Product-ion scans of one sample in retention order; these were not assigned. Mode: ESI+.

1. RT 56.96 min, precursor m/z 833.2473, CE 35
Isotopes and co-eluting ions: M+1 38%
271.0883:525
433.1052:79
519.1666:1000
520.1776:23
585.2914:44

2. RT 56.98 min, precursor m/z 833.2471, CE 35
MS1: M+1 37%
271.0485:656
313.1628:20
433.1678:101
475.1722:25
519.1801:1000
585.3896:49

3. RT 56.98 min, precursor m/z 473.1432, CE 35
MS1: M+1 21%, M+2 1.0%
146.9738:782
308.9381:1000
400.7943:21
427.4648:46
428.9731:35
454.2891:72
455.1778:206
463.2435:20

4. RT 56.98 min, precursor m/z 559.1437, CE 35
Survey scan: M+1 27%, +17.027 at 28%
225.1356:83
310.9412:148
332.2891:80
348.8268:76
394.3939:90
395.1680:194
406.4514:85
411.1670:83
426.2702:195
430.2054:89
455.3507:157
482.1662:94
491.7117:118
513.1804:203
515.3769:97
516.1248:100
523.0247:99
526.5235:93
531.1965:169
540.3996:515
541.3185:1000
544.4638:93

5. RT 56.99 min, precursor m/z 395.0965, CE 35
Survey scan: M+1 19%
118.9950:48
126.9872:29
146.9433:1000
165.0729:54
231.1347:29
291.1763:132
377.2357:121

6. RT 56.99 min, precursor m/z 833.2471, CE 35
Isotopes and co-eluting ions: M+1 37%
271.1017:559
433.1101:83
475.2133:21
519.1924:1000
520.2878:31
585.2175:55

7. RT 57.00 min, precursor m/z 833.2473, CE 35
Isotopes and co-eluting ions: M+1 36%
271.0972:689
433.1455:93
475.1951:25
501.2891:21
519.1511:1000
585.3124:56
815.2162:22

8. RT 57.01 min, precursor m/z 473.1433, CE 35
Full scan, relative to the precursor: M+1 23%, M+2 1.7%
147.0347:986
165.0206:54
239.2879:23
285.2840:24
309.0755:1000
311.1923:28
384.7322:22
398.2545:26
429.3811:43
436.2393:35
454.5132:100
455.4466:179

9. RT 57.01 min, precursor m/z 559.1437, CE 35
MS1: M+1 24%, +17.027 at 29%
301.2763:107
307.1915:96
317.1750:121
394.2394:92
395.3564:369
409.1134:88
412.2278:87
436.4251:140
485.9537:83
497.9888:175
499.2932:138
512.0518:109
514.7319:185
522.5414:106
523.3516:197
527.6093:101
530.1807:143
531.2434:118
540.2399:726
541.3672:1000
544.1813:156
549.7050:321

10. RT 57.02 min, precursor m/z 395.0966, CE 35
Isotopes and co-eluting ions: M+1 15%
119.0203:44
126.9814:31
146.9658:1000
165.0378:44
231.0218:35
291.0991:158
377.0934:127

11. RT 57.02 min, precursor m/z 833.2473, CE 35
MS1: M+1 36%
271.1297:551
433.1384:78
475.1908:24
519.1757:1000
520.1258:26
585.2458:43

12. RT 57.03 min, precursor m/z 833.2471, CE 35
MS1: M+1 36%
271.0524:633
433.1066:75
475.1783:25
519.1326:1000
585.2025:44

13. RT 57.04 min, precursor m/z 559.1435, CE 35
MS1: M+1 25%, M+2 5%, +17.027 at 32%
191.0060:60
323.3841:57
333.2021:62
341.3584:99
358.2960:51
377.3643:136
437.4465:61
441.4750:80
455.3010:68
462.3223:73
476.2274:95
477.7958:162
513.0750:83
515.4464:249
522.1264:68
523.3569:147
530.2242:68
533.6916:86
540.2557:381
541.4238:1000
542.1732:104
543.6973:169

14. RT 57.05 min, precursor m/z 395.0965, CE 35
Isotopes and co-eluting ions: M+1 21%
119.0204:46
126.9956:27
146.9659:1000
165.0490:49
231.0468:29
291.1337:135
377.1275:143

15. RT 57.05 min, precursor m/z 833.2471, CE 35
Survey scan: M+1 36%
271.1283:556
433.1033:84
475.2072:23
519.1628:1000
520.2237:50
585.2479:41

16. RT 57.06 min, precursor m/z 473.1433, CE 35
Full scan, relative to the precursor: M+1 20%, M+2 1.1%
146.9957:598
308.9437:1000
310.9504:30
356.1812:28
417.2775:23
427.2811:30
428.2270:20
429.5166:49
437.3242:52
443.3753:22
454.2702:78
455.1243:341
456.2727:38
464.3001:26

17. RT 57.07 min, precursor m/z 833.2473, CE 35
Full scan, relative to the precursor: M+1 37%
271.1478:666
433.1874:105
475.1610:23
519.1911:1000
585.3920:44
815.2227:24

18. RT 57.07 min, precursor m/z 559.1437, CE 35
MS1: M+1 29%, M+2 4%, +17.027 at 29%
204.0934:110
275.0444:221
313.1580:173
379.2666:150
395.3463:574
397.3295:137
406.3380:112
421.4443:229
450.2153:137
455.1555:273
469.9275:103
477.2477:210
512.1204:450
514.2702:167
515.2849:382
523.4857:201
533.6396:129
540.5255:467
541.3578:1000
542.3246:249
549.3140:160
550.4404:285

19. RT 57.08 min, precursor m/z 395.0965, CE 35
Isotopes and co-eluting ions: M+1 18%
118.9773:50
127.0159:31
146.9627:1000
165.0258:50
231.0905:26
291.1681:133
377.1130:145

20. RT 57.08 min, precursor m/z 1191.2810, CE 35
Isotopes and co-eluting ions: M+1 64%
439.2819:119
519.2683:629
561.3296:153
597.3408:69
614.9941:102
633.1405:205
779.0553:812
791.2656:280
844.7888:176
933.6583:161
941.3295:103
943.2305:195
975.3940:64
1009.3837:320
1027.1929:1000
1035.8518:309
1084.4261:314
1124.2577:112
1128.3976:114
1146.5242:213
1147.7671:217
1173.4468:190

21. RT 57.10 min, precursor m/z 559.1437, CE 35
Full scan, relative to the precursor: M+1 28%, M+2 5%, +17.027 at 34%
291.2253:103
339.2015:183
341.2362:97
359.1971:152
379.4539:201
391.4191:154
395.2072:315
396.6563:105
409.2292:130
431.1146:116
433.2715:157
434.4509:258
436.1767:125
449.2305:106
460.1570:85
494.3301:170
513.3034:309
515.5040:145
516.5776:100
520.0334:115
540.3337:465
541.3823:1000

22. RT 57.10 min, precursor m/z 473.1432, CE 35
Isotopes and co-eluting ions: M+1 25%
147.0246:708
164.9817:38
243.0536:42
273.2089:48
283.1774:30
289.2513:41
308.9548:1000
309.9584:48
348.1820:33
391.3568:30
398.1834:45
401.3741:49
405.3950:46
412.9008:46
426.4633:34
427.4367:48
428.4164:29
429.3806:45
436.0661:47
437.4180:59
450.4954:29
455.3801:454

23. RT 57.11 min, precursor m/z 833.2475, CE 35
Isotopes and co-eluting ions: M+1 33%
271.0486:629
433.1417:94
475.2081:22
519.1464:1000
585.3038:48
815.2515:22

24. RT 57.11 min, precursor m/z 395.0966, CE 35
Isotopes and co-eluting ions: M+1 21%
119.0603:45
126.9378:32
146.9644:1000
165.0341:36
231.0990:35
291.1790:129
377.1477:136

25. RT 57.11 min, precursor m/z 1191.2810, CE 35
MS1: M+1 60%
489.0908:214
519.2656:373
597.1974:310
633.6522:113
719.0300:120
761.2765:157
779.0249:762
785.5991:115
803.1517:244
814.2895:141
845.2383:576
888.4191:170
942.7849:226
943.3972:266
991.1541:446
1009.1475:155
1026.6901:207
1027.3772:1000
1061.4060:136
1105.6124:108
1146.2238:196
1173.4332:107

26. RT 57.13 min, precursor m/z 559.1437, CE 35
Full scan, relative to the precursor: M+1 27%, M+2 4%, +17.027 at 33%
191.0954:123
213.2581:104
233.2590:98
234.9594:125
263.0931:94
291.3264:141
311.3477:124
327.3929:102
395.2109:292
423.8060:137
439.2250:92
460.2568:129
469.3252:107
479.2269:118
502.9724:96
509.9243:140
513.1958:138
515.3293:461
523.2026:209
540.5317:654
541.5422:1000
544.1050:136

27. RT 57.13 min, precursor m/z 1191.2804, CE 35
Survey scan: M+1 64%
519.2708:1000
579.2753:163
597.2449:150
601.3320:75
632.1270:124
761.0881:148
779.2222:425
827.1090:61
845.3726:111
904.4756:70
942.9426:126
943.5596:105
984.8226:81
991.0258:59
998.7834:52
1009.4006:198
1013.7804:55
1027.0403:483
1027.6604:317
1147.8812:66
1170.4072:72
1173.1753:297

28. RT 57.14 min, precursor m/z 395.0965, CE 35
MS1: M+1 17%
118.9429:48
127.0188:21
146.9435:1000
164.9402:49
231.1271:27
291.1160:130
377.1382:130

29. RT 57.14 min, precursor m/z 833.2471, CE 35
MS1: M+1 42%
271.0821:623
433.2195:85
475.2606:28
519.1461:1000
520.2513:25
585.3494:50
815.3626:20

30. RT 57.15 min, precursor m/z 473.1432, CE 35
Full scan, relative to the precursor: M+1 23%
147.0518:926
163.0091:85
164.9814:69
223.1622:71
293.3357:63
308.9904:1000
310.2516:109
317.2284:65
338.3855:68
368.2061:83
390.1389:107
398.4206:65
406.7745:72
409.1176:65
414.0172:64
427.0559:81
435.4720:93
437.3541:358
443.7261:69
454.2791:587
455.2016:850
463.7905:176

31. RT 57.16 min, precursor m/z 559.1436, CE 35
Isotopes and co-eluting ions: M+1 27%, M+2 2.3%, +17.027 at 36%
269.7409:67
285.3337:71
379.4026:76
380.3047:67
385.3260:70
391.7174:155
393.4297:148
395.0778:316
429.2845:91
436.3148:85
441.0583:101
453.2048:103
483.3616:65
504.9815:115
515.2944:183
517.9364:73
523.3468:172
528.3212:181
533.5792:158
540.3892:554
541.3881:1000
550.4030:81

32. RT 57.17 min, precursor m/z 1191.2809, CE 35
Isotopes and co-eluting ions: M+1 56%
519.0675:275
561.0261:190
579.3345:64
584.3181:74
597.2627:152
633.1376:261
655.4132:87
743.1217:68
756.9520:85
779.1752:1000
827.4393:182
845.3774:78
881.3400:146
943.2854:479
973.3245:93
991.2677:169
1009.0820:228
1027.1678:911
1053.4379:63
1118.2751:154
1159.3854:105
1172.7532:109

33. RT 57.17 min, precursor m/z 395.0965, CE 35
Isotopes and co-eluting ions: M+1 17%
119.0077:39
127.0143:29
146.9311:1000
165.0401:49
231.0741:30
291.1943:116
377.1443:135

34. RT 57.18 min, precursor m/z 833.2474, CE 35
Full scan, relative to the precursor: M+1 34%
271.0533:684
313.1014:23
433.0992:104
475.1193:30
519.1363:1000
520.2032:31
585.2664:56

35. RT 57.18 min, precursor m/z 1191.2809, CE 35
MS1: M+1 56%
433.1895:68
519.1368:1000
561.1904:31
579.1652:25
597.2596:51
743.1578:22
761.2302:38
779.2809:130
845.1936:83
943.1455:102
991.1560:46
1009.1814:131
1027.2488:658

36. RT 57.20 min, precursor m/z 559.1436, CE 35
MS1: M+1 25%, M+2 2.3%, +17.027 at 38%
225.2589:91
310.8686:175
372.0192:89
373.0332:117
377.3378:94
381.3430:106
394.9683:317
396.1772:111
423.8307:141
435.2618:193
448.0132:105
461.4836:92
487.0708:119
495.2517:126
496.3533:101
498.3619:87
515.1877:515
526.3845:121
540.8942:1000
541.6487:139
544.2559:237
550.7708:132

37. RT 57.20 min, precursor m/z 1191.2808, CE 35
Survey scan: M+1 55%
433.1155:186
519.1932:554
527.3557:137
543.3831:166
563.4582:145
597.3638:333
759.4730:129
779.3578:587
827.1416:188
837.1190:180
869.3588:190
929.7616:173
941.2991:156
943.3376:165
991.4365:151
992.3302:177
1008.7557:144
1027.1624:1000
1046.4540:126
1077.0498:162
1128.1636:125
1172.8208:271

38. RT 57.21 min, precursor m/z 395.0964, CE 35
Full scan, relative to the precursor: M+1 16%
119.0738:45
127.0062:28
146.9164:1000
165.0617:43
231.0811:32
291.1807:114
377.1747:115

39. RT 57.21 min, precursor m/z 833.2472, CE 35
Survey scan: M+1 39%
271.0671:612
433.1437:95
475.1898:27
519.1381:1000
520.2108:24
585.3161:51
815.3282:26

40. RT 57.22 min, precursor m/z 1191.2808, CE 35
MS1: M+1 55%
433.1449:46
519.2522:1000
561.2588:22
597.1884:65
743.3873:24
761.2823:29
779.3523:96
845.2533:79
943.2533:76
991.2681:29
1009.1406:110
1027.1674:711

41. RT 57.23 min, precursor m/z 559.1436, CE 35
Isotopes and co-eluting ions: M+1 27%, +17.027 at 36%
228.0552:154
271.2612:99
393.1943:94
419.1573:166
435.4158:115
452.2950:102
476.3480:100
495.3397:93
497.1439:160
501.1039:304
503.5144:112
508.2833:151
513.3465:382
515.2740:394
521.3283:90
522.0886:99
523.2750:478
530.1715:137
531.2803:181
532.8282:137
540.5340:684
541.5107:1000

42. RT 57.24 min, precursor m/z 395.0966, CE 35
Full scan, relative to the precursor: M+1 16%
119.0267:50
127.0240:27
147.0186:1000
165.0190:46
231.1060:31
291.1904:126
377.1239:156

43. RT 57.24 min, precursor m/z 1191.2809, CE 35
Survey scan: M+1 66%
475.1349:130
505.4287:244
519.2107:817
541.7827:100
579.7009:118
597.4960:556
675.4513:103
743.4281:98
761.3116:113
763.4235:212
779.0885:332
845.0585:118
941.0696:167
943.2853:110
1027.3452:1000
1028.4039:217
1081.1862:100
1103.1053:196
1120.8295:103
1140.6958:279
1146.5737:124
1160.2277:103

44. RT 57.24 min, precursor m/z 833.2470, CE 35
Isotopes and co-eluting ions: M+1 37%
271.0578:737
433.1633:106
475.2129:25
501.1285:22
519.1477:1000
520.1585:30
585.2151:79

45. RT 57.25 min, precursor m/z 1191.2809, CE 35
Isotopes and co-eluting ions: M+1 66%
433.1112:51
475.2576:30
519.2194:1000
597.2469:70
719.4180:23
761.1861:65
779.2783:151
845.2024:100
881.2927:36
943.1957:99
991.3243:56
1009.3080:166
1027.2124:668
1173.3477:37

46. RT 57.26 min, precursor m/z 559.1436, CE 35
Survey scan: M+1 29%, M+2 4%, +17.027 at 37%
274.1920:112
275.0762:82
277.0731:86
315.2999:177
347.2896:79
397.2933:111
421.1202:166
435.3382:75
453.6708:77
455.1968:133
494.2991:95
496.2662:78
504.6810:93
508.2244:182
513.2847:103
515.2058:144
517.7194:102
523.1082:256
527.4277:79
532.5916:91
540.6163:391
541.3387:1000

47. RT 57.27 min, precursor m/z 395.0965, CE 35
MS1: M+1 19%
119.0035:56
126.9497:32
146.9264:1000
165.0768:43
231.1109:23
291.1785:120
377.1234:137

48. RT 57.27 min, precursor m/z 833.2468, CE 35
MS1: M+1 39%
271.0876:678
313.2024:21
433.1195:98
475.2143:28
519.1431:1000
520.2928:22
585.2952:52
815.2482:25

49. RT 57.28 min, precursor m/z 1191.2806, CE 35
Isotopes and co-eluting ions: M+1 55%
367.3029:92
503.4647:246
519.3701:294
561.3104:194
597.2981:222
619.0031:260
703.5808:112
761.3406:116
779.4321:871
796.7501:520
805.7180:244
845.4236:271
858.0818:176
1009.3479:412
1027.3492:1000
1081.2273:258
1104.6748:101
1109.3898:253
1146.6013:197
1172.4191:112
1173.4819:316
1191.2910:184

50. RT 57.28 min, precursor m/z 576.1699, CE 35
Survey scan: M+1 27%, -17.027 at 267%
230.8335:24
255.1712:43
315.2035:27
327.0857:25
345.2136:49
395.2687:1000
406.4993:28
427.3111:23
429.0883:40
434.2756:26
443.3813:21
447.1858:197
465.2612:237
485.2809:35
521.0784:21
532.3124:36
539.4635:32
540.8189:40
547.7930:21
549.2756:21
557.4286:81
558.4940:285

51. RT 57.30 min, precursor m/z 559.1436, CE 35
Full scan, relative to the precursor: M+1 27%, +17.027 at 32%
271.1213:153
323.2156:208
336.1683:142
379.1201:90
395.0190:216
397.4398:188
409.3817:90
418.2869:115
432.4349:105
434.2888:215
442.9771:118
459.3338:157
477.3229:107
484.5125:105
485.4625:88
507.7068:123
513.2742:116
514.2452:267
515.3675:150
523.2860:168
540.3184:357
541.3923:1000

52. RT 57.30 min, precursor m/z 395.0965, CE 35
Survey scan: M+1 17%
118.9342:52
127.0230:37
146.9314:1000
165.0499:48
230.9996:28
291.1098:124
377.2132:137

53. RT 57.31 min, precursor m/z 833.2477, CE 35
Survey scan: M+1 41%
271.0934:708
433.1315:90
475.2075:30
519.1912:1000
520.2563:37
585.3043:67
815.2602:27

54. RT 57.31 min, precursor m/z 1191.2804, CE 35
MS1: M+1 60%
348.0368:233
432.9590:400
519.2580:788
543.1995:112
574.1755:142
591.1775:125
667.6846:142
742.2012:150
797.1926:354
809.2217:129
829.7527:180
830.5955:492
831.9794:175
845.3640:404
873.2462:320
895.1746:129
928.9692:261
991.1450:225
1009.2631:363
1027.2179:1000
1104.2281:323
1173.1960:429

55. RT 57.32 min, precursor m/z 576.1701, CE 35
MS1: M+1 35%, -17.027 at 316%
309.0192:28
327.3142:31
345.0287:26
359.1384:21
395.0541:1000
396.9720:23
406.4091:24
429.1723:52
438.2964:28
447.1465:88
465.1823:121
486.5089:30
539.3898:30
542.4125:26
545.4636:25
547.6188:21
557.3391:150
558.3671:306
560.0097:21

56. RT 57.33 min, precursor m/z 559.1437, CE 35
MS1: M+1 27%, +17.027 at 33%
213.0771:139
301.3690:148
323.3315:194
352.3333:152
394.6802:202
403.4288:132
429.0246:289
439.4204:203
443.2265:178
457.3570:150
487.2860:220
496.3393:158
514.3219:158
515.4603:243
518.1652:299
523.1965:296
526.3625:305
527.7753:215
540.2764:1000
541.3708:531
544.3616:150
550.2643:343

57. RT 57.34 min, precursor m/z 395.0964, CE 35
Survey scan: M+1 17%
119.0161:47
126.9809:34
146.9753:1000
164.9622:48
231.0915:26
291.1254:122
377.2533:136

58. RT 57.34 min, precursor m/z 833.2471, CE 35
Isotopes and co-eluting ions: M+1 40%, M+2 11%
271.0978:751
313.2230:21
433.1144:93
475.1378:22
519.1194:1000
520.1622:22
585.2627:59
815.3273:29

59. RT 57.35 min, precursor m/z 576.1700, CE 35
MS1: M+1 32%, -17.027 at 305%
255.1035:40
273.2509:26
285.2700:20
328.2437:28
345.1681:22
376.9307:32
395.0463:1000
429.0232:35
434.2214:54
438.4362:20
447.2093:65
465.1445:117
539.4279:40
541.0383:41
547.3488:47
550.7397:22
557.2932:86
558.3331:221
559.4375:30
561.7848:23

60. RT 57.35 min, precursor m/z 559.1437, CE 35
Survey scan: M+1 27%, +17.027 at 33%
258.8978:129
291.1291:98
301.3150:128
323.4003:122
337.3234:108
360.9565:96
379.2807:315
383.3406:165
390.8893:121
420.4833:164
455.3549:196
471.9073:147
475.4484:108
499.2628:151
500.5143:181
504.3412:97
514.9670:107
515.7326:180
541.1922:1000
542.2298:607
542.8998:398
550.9252:106

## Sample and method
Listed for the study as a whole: Petroselinum crispum, blank sample
Acquired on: LTQ-FT (Thermo Fisher Scientific)
Run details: tissue: shoot; cultivar: Paramount; organism: Petroselinum crispum
Study: LC-MS analysis of parsley
Repository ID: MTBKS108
